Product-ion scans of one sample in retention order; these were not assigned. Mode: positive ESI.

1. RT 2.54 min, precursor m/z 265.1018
(100.0703,0.326)
(160.9935,0.316)
(163.0361,0.358)
(170.9967,0.242)
(177.0295,0.274)
(178.1069,0.400)
(187.0816,0.253)
(202.0507,0.305)
(213.0357,0.400)
(223.1375,0.337)
(244.0964,0.347)
(249.1080,1.000)
(249.1429,0.463)
(255.0755,0.263)

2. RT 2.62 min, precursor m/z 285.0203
(93.0703,0.045)
(108.0424,0.119)
(112.0846,0.117)
(156.0101,1.000)
(157.0125,0.111)
(203.1405,0.045)
(221.1510,0.046)
(241.1735,0.045)
(252.0492,0.041)
(283.1126,0.052)
(283.1516,0.149)
(283.1820,0.078)
(283.2086,0.105)
(285.0230,0.525)

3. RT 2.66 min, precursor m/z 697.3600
(228.1676,0.108)
(320.1897,0.111)
(337.1045,0.174)
(351.0647,0.111)
(365.1398,0.142)
(490.9550,0.122)
(498.2320,0.118)
(589.7207,0.125)
(597.8303,0.118)
(622.0221,0.111)
(622.0507,0.115)
(638.1379,0.115)
(665.8879,0.132)
(697.3690,1.000)

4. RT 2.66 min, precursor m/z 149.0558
(105.0308,0.108)
(106.0352,0.051)
(107.0897,0.041)
(118.0152,0.059)
(121.0993,0.047)
(131.9974,0.059)
(132.9681,0.047)
(149.0584,1.000)

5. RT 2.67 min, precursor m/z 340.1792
(99.0769,0.041)
(111.0642,0.041)
(163.0745,0.204)
(197.1311,0.037)
(214.1069,0.082)
(219.0746,0.050)
(228.0560,0.046)
(263.1333,0.049)
(292.0237,0.043)
(295.1857,0.042)
(320.1579,0.052)
(324.1955,0.037)
(338.1104,1.000)
(340.1811,0.969)

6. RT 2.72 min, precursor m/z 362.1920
(154.0583,0.101)
(163.0721,0.104)
(168.9843,0.088)
(211.1293,0.113)
(225.0798,0.088)
(228.1981,0.104)
(245.0830,0.094)
(251.9733,0.079)
(262.1830,0.113)
(301.0755,0.076)
(320.9920,0.082)
(346.1311,0.085)
(360.2354,0.198)
(362.1936,1.000)

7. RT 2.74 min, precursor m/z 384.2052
(101.0580,0.045)
(133.0889,0.053)
(169.1053,0.048)
(180.1044,0.045)
(186.1191,0.053)
(242.1407,0.056)
(245.0792,0.062)
(321.0636,0.050)
(322.1336,0.043)
(326.1227,0.057)
(347.1502,0.051)
(359.6838,0.048)
(382.2089,0.084)
(384.2076,1.000)

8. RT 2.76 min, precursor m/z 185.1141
(105.0302,0.050)
(109.0625,0.069)
(120.9792,0.063)
(140.9951,0.063)
(163.0257,0.061)
(163.1133,0.132)
(167.0961,0.058)
(178.9899,0.058)
(181.9495,0.095)
(185.1158,1.000)

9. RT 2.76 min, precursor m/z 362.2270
(89.0565,0.575)
(105.0321,0.894)
(128.1417,0.596)
(133.0850,0.638)
(136.0872,0.787)
(138.0852,0.766)
(153.1305,0.617)
(155.0861,1.000)
(163.0718,0.894)
(221.1260,0.575)
(287.0605,0.681)
(324.0404,0.787)
(325.3115,0.617)
(331.1598,0.617)

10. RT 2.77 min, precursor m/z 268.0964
(107.0439,0.333)
(125.1046,0.417)
(153.1243,0.347)
(160.9907,0.347)
(167.1037,0.361)
(174.9732,0.389)
(177.1245,0.542)
(185.0535,0.542)
(204.0799,0.445)
(227.0569,0.486)
(245.0678,0.361)
(249.1079,1.000)
(251.0918,0.445)
(263.0777,0.403)

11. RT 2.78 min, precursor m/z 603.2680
(227.0572,0.043)
(245.0717,0.107)
(263.0807,0.070)
(415.1646,1.000)
(416.1689,0.190)
(417.1731,0.032)
(419.1530,0.027)

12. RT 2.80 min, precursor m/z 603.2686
(225.9890,0.031)
(227.0608,0.068)
(233.0751,0.030)
(245.0714,0.163)
(263.0851,0.124)
(290.1323,0.032)
(291.1226,0.048)
(365.1395,0.034)
(375.1453,0.030)
(415.1650,1.000)
(416.1656,0.323)
(417.1643,0.038)
(471.1864,0.032)
(569.2224,0.041)

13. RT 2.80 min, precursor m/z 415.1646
(89.0575,0.150)
(133.0889,0.180)
(149.0582,0.129)
(168.1013,0.101)
(188.1005,0.094)
(226.1206,0.087)
(227.0569,0.330)
(228.0575,0.108)
(245.0725,0.576)
(246.0688,0.136)
(263.0840,0.480)
(348.2704,0.089)
(392.1909,0.089)
(415.1637,1.000)

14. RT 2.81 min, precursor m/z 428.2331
(86.0947,0.062)
(120.0792,0.056)
(134.9877,0.058)
(137.0573,0.050)
(180.0973,0.064)
(185.0836,0.054)
(206.1515,0.071)
(251.0805,0.058)
(267.0509,0.065)
(309.0618,0.054)
(326.1039,0.056)
(359.1046,0.079)
(426.2271,0.064)
(428.2311,1.000)

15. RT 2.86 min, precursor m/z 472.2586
(89.0591,0.046)
(180.0944,0.059)
(268.0031,0.048)
(298.1710,0.060)
(375.1520,0.048)
(397.2875,0.067)
(401.1014,0.047)
(435.2381,0.051)
(455.2951,0.054)
(469.7382,0.044)
(469.7738,0.064)
(470.1704,0.051)
(470.2651,0.076)
(472.2586,1.000)

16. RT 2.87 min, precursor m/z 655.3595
(335.1967,0.069)
(337.1045,0.822)
(338.1096,1.000)
(339.1154,0.163)
(351.1714,0.067)
(360.1955,0.076)
(524.0967,0.069)
(597.1052,0.080)
(644.8701,0.108)
(652.8245,0.092)
(652.8687,0.094)
(653.2499,0.147)
(653.8447,0.106)
(655.3545,0.422)

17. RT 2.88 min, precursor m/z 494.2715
(133.0841,0.187)
(144.0767,0.113)
(169.0455,0.085)
(235.9712,0.053)
(277.1069,0.061)
(291.1135,0.072)
(337.1162,0.053)
(434.1265,0.095)
(463.1916,0.097)
(483.7715,0.058)
(486.0975,0.074)
(491.2600,0.066)
(492.2804,0.204)
(494.2702,1.000)

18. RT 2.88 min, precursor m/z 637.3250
(150.0833,0.083)
(183.1047,0.078)
(276.0684,0.071)
(280.9937,0.071)
(321.1626,0.151)
(325.2047,0.106)
(338.1093,0.089)
(343.1658,0.080)
(344.1700,0.245)
(345.1644,0.092)
(375.2081,0.080)
(469.2578,0.122)
(635.1508,0.076)
(637.3235,1.000)

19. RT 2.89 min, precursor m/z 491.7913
(89.0550,0.592)
(133.0854,1.000)
(151.0344,0.395)
(182.9713,0.395)
(254.1393,0.382)
(276.1539,0.395)
(294.1678,0.579)
(317.1341,0.368)
(325.1256,0.434)
(334.0959,0.658)
(410.2644,0.368)
(483.2894,0.408)
(484.7834,0.395)
(490.1298,0.382)

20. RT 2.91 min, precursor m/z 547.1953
(233.0788,0.111)
(337.1055,1.000)
(338.1100,0.167)
(339.1136,0.024)

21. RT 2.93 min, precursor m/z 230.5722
(105.0081,0.052)
(105.0306,1.000)
(106.0340,0.101)
(145.0180,0.082)
(149.0581,0.247)
(150.0597,0.131)
(160.9886,0.166)
(163.0267,0.219)
(179.0016,0.296)
(197.0120,0.432)
(207.0531,0.141)
(215.0259,0.512)
(216.0271,0.071)
(225.0647,0.249)

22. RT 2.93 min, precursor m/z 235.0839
(105.0313,0.039)
(133.0970,0.039)
(180.9781,0.041)
(195.9534,0.058)
(214.9893,0.035)
(228.9172,0.044)
(233.0354,0.044)
(233.0779,1.000)
(235.0842,0.739)

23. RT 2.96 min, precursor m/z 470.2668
(127.0938,0.047)
(151.1296,0.051)
(178.1043,0.046)
(180.1231,0.049)
(197.0881,0.057)
(221.0265,0.044)
(225.0312,0.051)
(239.1227,0.051)
(337.1065,0.074)
(345.1821,0.147)
(383.1506,0.052)
(392.4769,0.051)
(467.2662,0.088)
(470.2603,1.000)

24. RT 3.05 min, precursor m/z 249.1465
(129.0503,0.052)
(165.0649,0.057)
(174.9993,0.067)
(175.1358,0.052)
(179.0008,0.065)
(181.0794,0.054)
(206.9697,0.041)
(231.1384,0.101)
(245.0631,0.041)
(249.1463,1.000)

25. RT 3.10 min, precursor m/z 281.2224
(86.0586,0.110)
(105.0315,0.104)
(149.0589,0.149)
(158.1047,0.097)
(181.0204,0.094)
(181.0780,0.091)
(193.9400,0.094)
(194.0064,0.094)
(209.0704,0.126)
(209.1101,0.104)
(262.1102,0.162)
(263.2151,0.133)
(264.2118,0.172)
(281.2235,1.000)

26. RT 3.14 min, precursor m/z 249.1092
(135.1079,0.064)
(163.0736,0.080)
(191.0821,0.070)
(203.0657,0.072)
(206.0683,0.102)
(207.1081,0.080)
(209.1275,0.096)
(218.0868,0.075)
(218.8862,0.099)
(232.1452,0.126)
(236.1110,0.107)
(238.0798,0.072)
(247.1371,0.099)
(249.1101,1.000)

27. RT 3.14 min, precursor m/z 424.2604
(83.0807,0.056)
(114.0674,0.059)
(208.0959,0.061)
(218.1193,0.181)
(221.1575,0.051)
(239.0765,0.051)
(289.1980,0.049)
(299.1784,0.467)
(319.0764,0.087)
(364.0455,0.049)
(405.2387,0.064)
(422.2203,0.068)
(422.7321,0.052)
(424.2608,1.000)

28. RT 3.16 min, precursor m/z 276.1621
(95.0818,0.071)
(123.0463,0.149)
(147.0246,0.087)
(153.0673,0.087)
(153.1135,0.073)
(160.1340,0.073)
(214.0701,0.087)
(221.1476,0.082)
(234.9532,0.082)
(251.1002,0.071)
(254.1718,0.095)
(256.1029,0.079)
(274.1616,0.084)
(276.1597,1.000)

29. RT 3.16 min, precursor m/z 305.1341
(153.0956,0.097)
(195.0188,0.087)
(233.0506,0.107)
(238.8646,0.087)
(245.1662,0.097)
(257.0982,0.097)
(265.0371,0.087)
(265.1553,0.090)
(285.1875,0.113)
(286.1879,0.117)
(292.1736,0.097)
(293.1063,0.117)
(303.1516,0.213)
(305.1379,1.000)

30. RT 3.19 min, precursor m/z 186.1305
(99.0599,0.059)
(108.0511,0.082)
(127.0924,0.276)
(143.9957,0.065)
(145.1041,0.209)
(147.9838,0.091)
(151.0376,0.071)
(163.0606,0.059)
(163.1142,1.000)
(164.0373,0.074)
(164.1219,0.177)
(167.1418,0.085)
(181.1351,0.197)
(186.1327,0.382)

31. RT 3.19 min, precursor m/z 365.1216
(180.1022,1.000)
(190.9440,0.658)
(207.1066,0.634)
(245.0721,0.683)
(276.1408,0.610)
(283.0933,0.756)
(287.1674,0.878)
(306.0514,0.756)
(332.2236,0.975)
(347.0169,0.707)
(350.1661,0.829)
(354.6658,0.731)
(356.1302,0.707)
(363.2235,0.951)

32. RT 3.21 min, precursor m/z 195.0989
(121.0929,0.074)
(130.9989,0.063)
(133.0993,0.068)
(164.0616,0.076)
(176.0909,0.090)
(177.1098,0.060)
(178.9906,0.046)
(183.0773,0.090)
(185.0793,0.063)
(193.0943,0.076)
(195.0999,1.000)

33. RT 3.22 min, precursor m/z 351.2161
(123.0405,0.061)
(174.9238,0.067)
(180.1051,0.073)
(186.0958,0.059)
(222.1214,0.063)
(248.0662,0.057)
(253.1156,0.069)
(283.0294,0.059)
(287.1180,0.059)
(295.2370,0.071)
(339.1579,0.057)
(347.9949,0.061)
(349.1959,0.234)
(351.2169,1.000)

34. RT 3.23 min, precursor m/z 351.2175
(103.0196,0.044)
(118.0390,0.040)
(133.0661,0.053)
(165.0756,0.050)
(184.0818,0.053)
(205.0526,0.037)
(286.1878,0.045)
(307.9985,0.042)
(313.1397,0.039)
(331.1653,0.040)
(336.2110,0.036)
(349.1534,0.065)
(349.2043,0.101)
(351.2131,1.000)

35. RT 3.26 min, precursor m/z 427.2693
(81.0664,0.091)
(168.0985,0.126)
(174.0025,0.095)
(233.0921,0.112)
(258.0802,0.070)
(270.9171,0.072)
(273.1075,0.070)
(291.0081,0.086)
(301.1939,0.107)
(331.1844,0.093)
(362.9944,0.084)
(403.4578,0.072)
(425.2711,0.116)
(427.2696,1.000)

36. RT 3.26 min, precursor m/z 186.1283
(75.0255,0.068)
(127.0920,0.135)
(143.9795,0.083)
(145.1001,0.132)
(145.1244,0.075)
(157.0849,0.060)
(159.9635,0.085)
(163.1143,1.000)
(164.1211,0.052)
(164.9899,0.115)
(181.1088,0.107)
(181.1315,0.088)
(181.9519,0.095)
(186.1317,0.140)

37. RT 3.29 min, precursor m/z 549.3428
(252.9439,0.054)
(302.1925,0.101)
(337.1059,1.000)
(338.1076,0.293)
(376.2456,0.081)
(424.2589,0.158)
(426.2720,0.159)
(441.1393,0.056)
(450.1596,0.058)
(512.3336,0.073)
(530.9293,0.058)
(547.2704,0.073)
(547.3259,0.169)
(549.3430,0.829)

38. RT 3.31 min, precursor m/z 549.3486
(233.0776,0.192)
(300.1864,0.335)
(301.1866,0.121)
(337.1051,0.736)
(338.0998,0.081)
(388.2798,0.082)
(407.0630,0.079)
(424.2564,0.181)
(425.2653,0.178)
(426.2757,0.229)
(547.2548,0.095)
(547.3243,0.187)
(547.3690,0.103)
(549.3472,1.000)

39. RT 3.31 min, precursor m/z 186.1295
(76.9980,0.087)
(116.9240,0.068)
(116.9795,0.064)
(127.0940,0.200)
(128.1081,0.060)
(135.0821,0.077)
(144.0576,0.060)
(145.1017,0.304)
(145.9294,0.151)
(152.0414,0.068)
(163.1149,1.000)
(164.1151,0.111)
(165.1101,0.055)
(181.1221,0.202)

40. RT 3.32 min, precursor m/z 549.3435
(253.0763,0.112)
(256.2050,0.089)
(299.1774,0.398)
(300.1819,0.490)
(301.1871,0.112)
(313.1552,0.096)
(337.1041,0.646)
(338.1104,0.211)
(389.2198,0.096)
(424.2616,0.193)
(425.2715,0.336)
(467.0467,0.146)
(547.3253,0.354)
(549.3421,1.000)

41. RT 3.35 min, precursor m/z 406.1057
(106.0269,0.370)
(124.0371,1.000)
(125.0977,0.083)
(171.1037,0.090)
(182.0334,0.088)
(217.1483,0.139)
(227.1278,0.079)
(245.1374,0.212)
(364.0451,0.092)
(380.1797,0.086)
(383.8120,0.088)
(387.2381,0.315)
(388.2368,0.154)
(406.1063,0.638)

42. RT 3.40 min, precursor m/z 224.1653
(123.1026,0.098)
(125.0919,0.277)
(126.0974,0.068)
(134.0946,0.615)
(143.1076,1.000)
(144.1055,0.091)
(163.1351,0.081)
(185.1046,0.071)
(188.1405,0.118)
(201.0994,0.068)
(202.1196,0.076)
(206.1561,0.723)
(213.0958,0.116)
(224.1664,0.915)

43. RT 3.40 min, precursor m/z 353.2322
(114.0635,0.073)
(187.0763,0.067)
(189.1283,0.062)
(191.0771,0.067)
(191.1142,0.062)
(209.1470,0.081)
(255.0323,0.073)
(293.2173,0.070)
(299.2061,0.067)
(309.0856,0.075)
(313.1720,0.091)
(341.7137,0.065)
(351.2134,0.081)
(353.2299,1.000)

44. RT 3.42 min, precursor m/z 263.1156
(261.1103,1.000)
(263.1159,0.290)

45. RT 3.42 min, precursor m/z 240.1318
(105.0313,0.248)
(117.0872,0.135)
(163.0746,1.000)
(164.0767,0.093)

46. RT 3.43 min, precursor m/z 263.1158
(140.0746,0.024)
(169.0202,0.037)
(205.0849,0.025)
(217.1205,0.024)
(240.0062,0.032)
(240.0922,0.040)
(244.1626,0.042)
(261.1099,1.000)
(263.1165,0.212)

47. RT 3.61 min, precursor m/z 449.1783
(217.0168,0.075)
(241.1407,0.077)
(293.2076,0.069)
(310.2699,0.067)
(311.9847,0.077)
(314.1685,0.067)
(334.0942,0.082)
(337.2029,0.077)
(356.1419,0.075)
(398.2825,0.067)
(409.0600,0.067)
(412.2886,0.067)
(424.5188,0.082)
(449.1817,1.000)

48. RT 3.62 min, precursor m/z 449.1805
(133.0615,0.097)
(163.0613,0.071)
(191.0666,0.051)
(277.2101,0.063)
(308.1062,0.057)
(337.1253,0.053)
(371.2730,0.051)
(392.1053,0.065)
(396.1379,0.051)
(413.2977,0.089)
(419.2583,0.065)
(423.7685,0.057)
(447.2736,0.123)
(449.1782,1.000)

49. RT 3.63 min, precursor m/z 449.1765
(131.0842,0.075)
(143.9851,0.068)
(292.2026,0.068)
(293.1890,0.095)
(295.1428,0.073)
(333.0973,0.107)
(407.0587,0.084)
(411.2928,0.129)
(426.9837,0.077)
(429.2507,0.070)
(429.2882,0.143)
(447.1738,0.088)
(447.2576,0.070)
(449.1771,1.000)

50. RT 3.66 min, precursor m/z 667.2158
(223.1069,0.022)
(280.0527,0.027)
(315.2115,0.026)
(337.1053,0.459)
(338.1090,0.128)
(339.1130,0.026)
(339.2153,0.026)
(341.1679,0.024)
(353.1003,1.000)
(354.1059,0.161)
(355.1102,0.044)
(409.0488,0.021)
(560.8215,0.021)
(623.2692,0.021)

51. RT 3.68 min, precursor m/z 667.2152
(201.1190,0.022)
(337.1054,0.646)
(338.1073,0.079)
(338.1385,0.024)
(339.1074,0.023)
(353.1016,1.000)
(354.0998,0.231)
(355.1054,0.034)
(428.1599,0.027)
(488.0511,0.022)
(599.0363,0.027)
(605.0394,0.023)
(622.0300,0.036)
(625.7444,0.021)

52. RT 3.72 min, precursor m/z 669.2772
(188.0999,0.054)
(228.1619,0.056)
(337.1037,0.854)
(338.1063,0.215)
(353.1019,1.000)
(354.1083,0.169)
(378.1699,0.086)
(455.1449,0.061)
(550.2462,0.071)
(603.0242,0.053)
(609.2476,0.097)
(622.0189,0.092)
(666.4886,0.072)
(669.2762,0.322)

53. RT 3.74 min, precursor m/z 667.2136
(228.1455,0.060)
(337.1042,1.000)
(338.1069,0.234)
(353.0993,0.589)
(354.1089,0.087)
(355.1024,0.056)
(365.1350,0.107)
(426.1826,0.056)
(605.1277,0.060)
(609.2604,0.109)
(622.0178,0.076)
(637.2745,0.060)
(665.3671,0.058)
(665.4532,0.078)

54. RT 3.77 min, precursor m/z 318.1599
(124.1089,0.121)
(126.0889,0.104)
(149.0646,0.205)
(150.0582,0.141)
(151.0672,0.151)
(180.1010,1.000)
(181.1083,0.258)
(201.1205,0.101)
(230.0366,0.104)
(240.0861,0.111)
(287.0710,0.084)
(287.1396,0.084)
(293.0904,0.087)
(300.1565,0.114)

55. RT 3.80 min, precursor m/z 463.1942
(126.0868,0.064)
(149.0899,0.059)
(203.1814,0.057)
(228.1002,0.059)
(260.0722,0.070)
(269.1929,0.109)
(280.2567,0.081)
(365.1540,0.055)
(403.0682,0.066)
(420.0275,0.099)
(448.2570,0.063)
(460.3131,0.061)
(461.2737,0.107)
(463.1965,1.000)

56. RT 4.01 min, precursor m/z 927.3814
(115.0727,0.094)
(277.2133,0.085)
(337.1184,0.094)
(437.1968,0.185)
(438.1948,0.100)
(515.1762,0.088)
(536.3182,0.094)
(598.1984,0.091)
(637.2224,0.106)
(671.1319,0.112)
(688.3020,0.112)
(773.6124,0.091)
(867.3572,0.153)
(927.3805,1.000)

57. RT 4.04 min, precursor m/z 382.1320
(109.0993,0.253)
(149.1479,0.253)
(151.0750,0.330)
(173.1382,0.286)
(245.0576,0.264)
(259.0910,1.000)
(261.2194,0.418)
(291.6833,0.352)
(298.1696,0.253)
(311.0970,0.286)
(334.1340,0.319)
(349.0146,0.418)
(361.0245,0.407)
(371.0138,0.374)

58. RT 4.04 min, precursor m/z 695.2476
(291.1241,0.104)
(294.2057,0.111)
(337.1060,0.191)
(357.2060,0.104)
(371.2031,0.117)
(381.1318,1.000)
(382.1311,0.376)
(504.5068,0.104)
(510.9995,0.087)
(557.4178,0.101)
(560.2411,0.094)
(622.0182,0.111)
(622.0551,0.114)
(678.3317,0.091)

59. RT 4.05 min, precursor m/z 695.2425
(182.0762,0.082)
(337.1096,0.106)
(370.2052,0.091)
(381.1325,1.000)
(382.1317,0.236)
(383.1628,0.118)
(391.1834,0.079)
(409.0136,0.088)
(417.2132,0.115)
(433.7167,0.100)
(458.3338,0.079)
(494.1801,0.139)
(565.1000,0.082)
(693.4711,0.130)

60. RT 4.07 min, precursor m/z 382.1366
(80.9441,0.118)
(116.9545,0.135)
(143.1014,0.129)
(170.1188,0.185)
(193.0061,0.152)
(193.1945,0.129)
(213.0367,0.135)
(245.9391,0.124)
(274.0397,0.180)
(304.2237,0.157)
(317.1829,0.124)
(336.3645,0.129)
(368.0156,0.118)
(382.1407,1.000)

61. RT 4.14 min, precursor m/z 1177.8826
(195.1374,0.041)
(339.2702,0.078)
(357.2791,0.955)
(358.2825,0.177)
(375.2918,0.334)
(376.2977,0.058)
(393.3022,0.036)
(767.5810,0.084)
(768.5688,0.034)
(783.5712,0.100)
(784.5724,0.059)
(785.5933,1.000)
(786.5951,0.382)
(787.5994,0.090)

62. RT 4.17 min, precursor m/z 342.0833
(105.0310,0.715)
(106.0346,0.066)
(149.0585,1.000)
(150.0616,0.111)
(163.0739,0.067)
(212.9841,0.052)
(220.9855,0.065)
(239.0011,0.221)
(265.0161,0.191)
(281.0314,0.068)
(283.0270,0.927)
(284.0288,0.181)
(285.0273,0.083)
(342.0829,0.204)

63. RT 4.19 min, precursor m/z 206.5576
(105.0307,1.000)
(128.9596,0.070)
(180.0028,0.137)
(195.0499,0.654)
(196.9505,0.049)
(197.0100,0.125)
(204.0534,0.320)

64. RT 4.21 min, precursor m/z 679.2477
(198.9906,0.023)
(251.1679,0.031)
(252.1656,0.029)
(256.1492,0.027)
(337.1084,0.448)
(338.1063,0.066)
(365.1381,1.000)
(365.2228,0.042)
(366.1435,0.190)
(367.1398,0.029)
(561.2266,0.023)
(606.8851,0.026)
(659.5944,0.027)
(677.3459,0.026)

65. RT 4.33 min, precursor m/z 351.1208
(125.0888,0.043)
(223.1183,0.047)
(238.9221,0.047)
(257.1158,0.047)
(281.1026,0.043)
(303.2944,0.043)
(304.2068,0.065)
(317.1871,0.043)
(317.9973,0.051)
(331.3066,0.055)
(332.2234,0.061)
(338.6798,0.057)
(349.1667,0.049)
(351.1218,1.000)

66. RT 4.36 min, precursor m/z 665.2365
(166.1029,0.037)
(249.1380,0.037)
(269.1656,0.037)
(304.0839,0.039)
(337.1071,0.657)
(338.1071,0.134)
(339.0945,0.035)
(351.1226,1.000)
(352.1239,0.188)
(352.1823,0.042)
(371.0502,0.047)
(380.1799,0.043)
(597.8522,0.037)
(663.4172,0.068)

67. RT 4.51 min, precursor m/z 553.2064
(149.0572,0.059)
(293.2019,0.024)
(306.2415,0.024)
(333.0913,0.107)
(355.1737,0.028)
(359.2238,0.028)
(365.1472,0.029)
(375.3291,0.023)
(435.2039,0.021)
(452.5031,0.032)
(480.2207,0.022)
(551.3054,0.098)
(551.5640,0.097)
(553.2047,1.000)

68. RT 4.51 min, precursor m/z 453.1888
(134.8262,0.067)
(137.1225,0.063)
(155.0089,0.055)
(177.1635,0.113)
(194.2083,0.053)
(227.1082,0.065)
(227.1738,0.092)
(316.1119,0.055)
(330.0480,0.070)
(331.1650,0.065)
(349.9681,0.077)
(411.1513,0.055)
(451.3476,0.060)
(453.1932,1.000)

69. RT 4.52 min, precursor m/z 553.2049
(149.0594,0.023)
(233.1339,0.014)
(276.1656,0.013)
(333.0920,0.046)
(407.2008,0.012)
(431.1728,0.024)
(457.2887,0.015)
(536.0173,0.012)
(551.3244,0.103)
(551.3940,0.023)
(551.5192,0.013)
(551.5679,0.050)
(551.6638,0.073)
(553.2047,1.000)

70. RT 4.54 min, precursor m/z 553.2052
(89.0560,0.053)
(133.0837,0.031)
(147.0432,0.023)
(333.0955,0.053)
(388.3336,0.021)
(431.1899,0.027)
(519.4062,0.021)
(539.2988,0.021)
(542.2985,0.021)
(546.2911,0.022)
(550.3915,0.025)
(551.3201,0.210)
(551.6475,0.085)
(553.2042,1.000)

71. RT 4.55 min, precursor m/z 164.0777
(105.0310,1.000)
(106.0352,0.202)
(164.0781,0.721)

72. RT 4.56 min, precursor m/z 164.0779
(105.0308,1.000)
(106.0342,0.111)
(164.0770,0.407)

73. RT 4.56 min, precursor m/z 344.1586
(105.0309,0.141)
(163.0744,1.000)
(164.0780,0.110)

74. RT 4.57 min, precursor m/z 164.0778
(105.0310,1.000)
(106.0328,0.120)
(164.0778,0.428)

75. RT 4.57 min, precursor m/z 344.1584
(105.0308,0.125)
(163.0745,1.000)
(164.0775,0.107)

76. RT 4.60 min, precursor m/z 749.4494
(89.0567,0.030)
(133.0840,0.057)
(166.0900,0.018)
(177.1101,0.043)
(188.1030,0.018)
(199.1260,0.016)
(221.1384,0.025)
(247.2056,0.030)
(291.2328,0.031)
(335.2623,0.016)
(746.4482,0.027)
(746.9703,0.200)
(747.4711,0.127)
(749.4477,1.000)

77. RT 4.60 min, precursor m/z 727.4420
(89.0573,0.028)
(131.0685,0.016)
(133.0841,0.058)
(177.1142,0.034)
(221.1374,0.057)
(243.1520,0.018)
(247.2046,0.016)
(381.1117,0.023)
(433.0527,0.019)
(716.9467,0.021)
(724.4293,0.040)
(724.9512,0.110)
(725.4612,0.116)
(727.4341,1.000)

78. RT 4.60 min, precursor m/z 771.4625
(89.0545,0.033)
(133.0853,0.036)
(177.1097,0.046)
(199.1254,0.027)
(232.1291,0.023)
(265.1611,0.029)
(291.2346,0.025)
(365.1311,0.040)
(427.1051,0.057)
(445.1198,0.043)
(768.4501,0.047)
(768.9810,0.247)
(769.4843,0.138)
(771.4615,1.000)

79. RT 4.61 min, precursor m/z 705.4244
(365.1370,1.000)
(366.1400,0.197)
(702.9430,0.034)
(703.4429,0.029)
(705.4214,0.214)

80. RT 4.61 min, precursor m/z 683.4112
(89.0554,0.031)
(133.0845,0.050)
(177.1130,0.024)
(221.1381,0.033)
(291.2317,0.024)
(337.1038,0.056)
(338.1092,0.046)
(365.1367,0.115)
(366.1394,0.132)
(367.1414,0.028)
(680.4020,0.027)
(680.9301,0.078)
(681.4329,0.063)
(683.4084,1.000)

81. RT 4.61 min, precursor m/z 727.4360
(89.0557,0.026)
(124.0780,0.021)
(133.0817,0.028)
(144.0741,0.016)
(165.0914,0.022)
(177.1161,0.026)
(210.1180,0.017)
(221.1384,0.024)
(291.2274,0.027)
(335.2607,0.019)
(716.4424,0.028)
(724.9557,0.156)
(725.4543,0.095)
(727.4344,1.000)

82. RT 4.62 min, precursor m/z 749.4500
(89.0566,0.032)
(133.0831,0.064)
(177.1117,0.031)
(188.1043,0.026)
(243.1521,0.028)
(291.2304,0.025)
(311.2025,0.041)
(407.2068,0.024)
(451.2203,0.028)
(707.2922,0.025)
(746.4291,0.025)
(746.9656,0.161)
(747.4745,0.117)
(749.4481,1.000)

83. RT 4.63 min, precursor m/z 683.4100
(89.0567,0.022)
(133.0860,0.045)
(177.1123,0.027)
(221.1384,0.023)
(291.2327,0.025)
(337.1068,0.044)
(338.1077,0.029)
(365.1373,0.055)
(366.1425,0.095)
(407.2094,0.022)
(672.9211,0.021)
(680.9315,0.141)
(681.4336,0.083)
(683.4091,1.000)

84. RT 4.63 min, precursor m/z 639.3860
(89.0573,0.025)
(124.0785,0.013)
(133.0840,0.071)
(177.1112,0.032)
(199.1243,0.016)
(221.1437,0.018)
(291.2331,0.032)
(339.1569,0.024)
(628.3899,0.016)
(628.8865,0.014)
(636.3740,0.024)
(636.9058,0.074)
(637.4075,0.060)
(639.3824,1.000)

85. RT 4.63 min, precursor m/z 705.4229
(89.0575,0.024)
(133.0827,0.031)
(155.0976,0.023)
(168.1073,0.022)
(177.1106,0.021)
(221.1394,0.021)
(247.2048,0.027)
(365.1390,0.218)
(366.1476,0.031)
(694.4275,0.022)
(702.4119,0.022)
(702.9457,0.134)
(703.4388,0.076)
(705.4216,1.000)

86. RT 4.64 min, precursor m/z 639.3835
(89.0545,0.022)
(133.0857,0.034)
(177.1106,0.024)
(199.1215,0.014)
(221.1415,0.013)
(291.2333,0.019)
(339.1593,0.026)
(628.3911,0.021)
(628.8997,0.017)
(636.3705,0.020)
(636.9073,0.050)
(637.3618,0.014)
(637.4044,0.070)
(639.3823,1.000)

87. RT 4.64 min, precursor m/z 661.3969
(133.0841,0.038)
(166.0874,0.015)
(177.1119,0.027)
(221.1397,0.022)
(247.2043,0.019)
(289.1977,0.015)
(365.1338,0.034)
(650.4130,0.026)
(650.9089,0.027)
(658.3857,0.026)
(658.9153,0.109)
(659.0399,0.020)
(659.4203,0.078)
(661.3955,1.000)

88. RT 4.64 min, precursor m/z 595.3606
(89.0570,0.022)
(133.0849,0.048)
(177.1131,0.033)
(188.1018,0.013)
(199.1237,0.020)
(243.1519,0.015)
(265.1688,0.018)
(291.2329,0.022)
(584.3698,0.014)
(584.8693,0.016)
(592.3497,0.023)
(592.8710,0.040)
(593.3776,0.061)
(595.3571,1.000)

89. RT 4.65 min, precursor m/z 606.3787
(89.0571,0.674)
(133.0820,1.000)
(144.0872,0.211)
(166.0885,0.367)
(177.1098,0.320)
(221.1404,0.214)
(254.1535,0.255)
(276.1591,0.258)
(333.2207,0.381)
(359.2937,0.326)
(451.2336,0.548)
(603.3492,0.537)
(603.4172,0.265)
(603.8441,0.513)

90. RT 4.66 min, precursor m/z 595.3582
(89.0572,0.015)
(133.0845,0.039)
(165.0888,0.013)
(181.1033,0.013)
(221.1389,0.026)
(247.2037,0.017)
(254.1391,0.013)
(521.7844,0.015)
(584.3669,0.029)
(584.8773,0.014)
(592.3403,0.040)
(592.8726,0.060)
(593.3747,0.062)
(595.3560,1.000)

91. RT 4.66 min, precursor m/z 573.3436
(89.0555,0.031)
(133.0846,0.035)
(177.1116,0.033)
(199.1271,0.019)
(209.1176,0.020)
(221.1384,0.021)
(291.2328,0.021)
(298.1711,0.027)
(359.2944,0.032)
(570.3289,0.027)
(570.6689,0.020)
(570.8613,0.030)
(571.3483,0.050)
(573.3451,1.000)

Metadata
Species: Homo sapiens
Instrument: maXis
Clinical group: healthy
Material: feces
Study: DrugMetabolism
